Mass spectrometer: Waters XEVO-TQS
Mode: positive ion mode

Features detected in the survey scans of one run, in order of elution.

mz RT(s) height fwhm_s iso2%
355.240 878 4.6e6 11 -
540.535 879 6.6e6 154 -
132.567 879 6.1e6 26 -
498.996 879 5.3e6 15 -
146.904 879 4.7e6 10 -
533.943 879 4.5e6 9 -
325.094 879 4.5e6 7 -
336.871 879 4.0e6 6 -
515.829 880 7.3e6 97 -
294.436 880 6.9e6 58 -
225.054 880 6.5e6 76 -
495.796 880 5.7e6 54 -
224.990 880 5.6e6 63 -
58.449 880 4.7e6 6 -
355.176 881 5.0e6 13 -
533.879 881 4.9e6 62 -
313.445 881 4.7e6 12 -
537.399 881 4.5e6 18 -
533.495 882 1.0e7 86 -
496.308 882 6.0e6 48 -
367.209 882 5.7e6 9 -
351.144 882 4.9e6 15 -
366.761 882 4.9e6 14 -
181.082 882 4.7e6 12 -
181.018 882 4.5e6 6 -
96.980 882 4.1e6 10 -
100.244 882 4.0e6 12 -
395.116 883 8.5e6 135 -
515.637 883 5.9e6 58 -
152.792 883 4.8e6 13 -
80.722 883 4.8e6 14 -
108.821 883 4.8e6 7 -
394.668 884 7.4e6 99 -
473.074 884 6.4e6 58 -
325.222 884 6.2e6 7 -
395.372 884 5.4e6 32 -
534.263 884 4.8e6 26 -
350.824 884 4.5e6 17 -
394.988 885 8.9e6 129 -
366.953 885 5.5e6 17 -
99.796 885 5.3e6 11 -
88.915 885 5.1e6 15 -
181.211 885 4.5e6 12 -
180.954 886 4.8e6 13 -
472.562 887 8.1e6 83 -
553.144 887 7.9e6 94 -
496.244 887 6.7e6 174 -
133.271 887 6.6e6 66 -
498.932 887 5.2e6 10 -
88.851 887 5.2e6 59 -
394.860 888 7.8e6 111 -
472.690 888 7.5e6 73 -
472.946 888 6.6e6 80 -
82.771 888 4.9e6 10 -
325.158 888 4.6e6 24 -
146.776 888 4.0e6 4 -
293.796 889 9.8e6 99 -
394.732 889 8.1e6 105 -
515.573 889 7.9e6 77 -
516.405 889 5.9e6 17 -
473.266 889 5.8e6 47 -
495.860 889 5.3e6 12 -
152.728 889 5.3e6 7 -
499.380 889 4.5e6 13 -
294.372 890 8.6e6 84 -
110.741 890 6.1e6 33 -
540.599 890 6.1e6 133 -
195.100 891 8.7e6 73 -
366.825 891 5.3e6 14 -
176.794 891 5.3e6 11 -
224.734 891 5.2e6 7 -
367.017 891 4.8e6 30 -
124.886 891 4.7e6 5 -
550.264 891 4.2e6 5 -
88.787 891 3.9e6 5 -
294.244 892 1.1e7 96 -
472.498 892 1.1e7 79 -
195.036 892 9.4e6 57 -
333.479 892 5.9e6 27 -
350.952 892 4.8e6 20 -
350.888 892 4.5e6 7 -
195.292 893 8.9e6 55 -
515.701 893 7.4e6 90 -
194.716 893 7.4e6 51 -
195.228 894 9.2e6 56 -
194.908 894 8.4e6 70 -
195.356 894 6.9e6 37 -
82.707 894 4.5e6 14 -
496.500 894 4.1e6 6 -
554.360 895 7.0e6 32 -
472.754 895 5.7e6 57 -
177.178 895 5.1e6 17 -
499.252 895 4.8e6 10 -
55.952 895 4.7e6 9 -
83.027 895 4.7e6 6 -
472.818 896 5.9e6 66 -
497.652 896 5.6e6 21 -
496.436 896 5.5e6 37 -
254.240 896 4.5e6 8 -
354.984 897 7.2e6 126 -
182.427 897 6.4e6 14 -
473.330 897 5.5e6 50 -
195.420 897 5.3e6 17 -
147.032 897 5.2e6 13 -
110.677 897 4.8e6 7 -
394.540 897 4.4e6 6 -
533.623 898 7.3e6 103 -
427.822 898 4.4e6 8 -
392.811 898 3.9e6 8 -
152.856 899 5.8e6 22 -
224.798 899 5.6e6 13 -
325.030 899 5.3e6 12 -
194.588 899 5.0e6 21 -
194.780 900 8.2e6 65 -
472.626 900 7.7e6 77 -
536.823 900 7.0e6 74 -
88.659 900 3.9e6 5 -
152.792 901 6.0e6 21 -
540.663 901 5.9e6 58 -
180.890 901 5.6e6 8 -
194.972 902 8.5e6 58 -
354.856 902 7.4e6 87 -
539.767 902 6.2e6 35 -
177.050 902 5.6e6 17 -
94.932 902 5.0e6 10 -
94.868 902 4.7e6 8 -
324.902 902 4.5e6 8 -
533.751 902 4.4e6 7 -
374.634 902 4.2e6 7 -
195.164 903 1.1e7 45 -
536.887 903 7.5e6 94 -
537.335 903 7.0e6 58 -
537.079 903 6.3e6 108 -
539.703 903 5.8e6 7 -
181.018 903 5.6e6 10 -
533.687 903 5.4e6 19 -
473.202 903 5.3e6 21 -
499.060 903 4.7e6 8 -
194.844 904 9.8e6 48 -
117.461 904 6.7e6 100 -
537.207 904 6.4e6 52 -
91.219 904 4.7e6 7 -
80.786 904 4.7e6 8 -
120.854 904 4.7e6 7 -
333.415 905 7.5e6 127 -
515.893 905 5.7e6 17 -
80.978 905 5.5e6 16 -
121.046 905 5.0e6 12 -
540.023 906 8.0e6 120 -
536.951 906 6.8e6 105 -
536.759 906 6.4e6 13 -
366.889 906 6.1e6 31 -
498.676 906 6.0e6 19 -
194.652 906 5.8e6 40 -
88.915 906 5.2e6 6 -
176.986 906 5.2e6 10 -
325.094 906 4.7e6 12 -
537.143 907 8.3e6 106 -
393.323 907 7.0e6 19 -
540.791 907 4.7e6 17 -
181.082 907 4.5e6 29 -
176.858 907 4.5e6 22 -
537.271 908 7.3e6 82 -
495.796 908 4.7e6 6 -
95.124 909 5.0e6 7 -
88.659 909 4.7e6 10 -
81.042 909 4.6e6 9 -
82.707 909 4.5e6 5 -
561.593 910 8.1e6 61 -
563.385 910 5.4e6 45 -
226.846 910 4.2e6 10 -
208.989 911 8.9e6 63 -
209.245 911 8.8e6 52 -
208.925 911 8.0e6 41 -
496.372 911 6.7e6 163 -
88.787 911 5.4e6 21 -
516.085 911 5.3e6 6 -
472.754 911 5.3e6 8 -
495.860 911 5.0e6 8 -
82.835 911 4.9e6 11 -
90.579 911 4.7e6 11 -
563.321 912 7.4e6 116 -
208.861 912 7.0e6 39 -
355.304 912 5.6e6 40 -
268.001 912 5.1e6 16 -
82.963 912 5.1e6 13 -
366.761 912 5.0e6 9 -
311.653 912 4.6e6 10 -
96.852 912 4.3e6 10 -
209.309 913 6.8e6 27 -
333.479 913 6.6e6 21 -
208.733 913 6.2e6 23 -
367.017 913 5.4e6 22 -
324.646 913 4.6e6 27 -
209.117 914 7.7e6 70 -
426.670 914 5.9e6 11 -
100.308 914 5.1e6 12 -
208.605 914 4.3e6 11 -
554.104 915 7.4e6 151 -
554.232 915 7.2e6 126 -
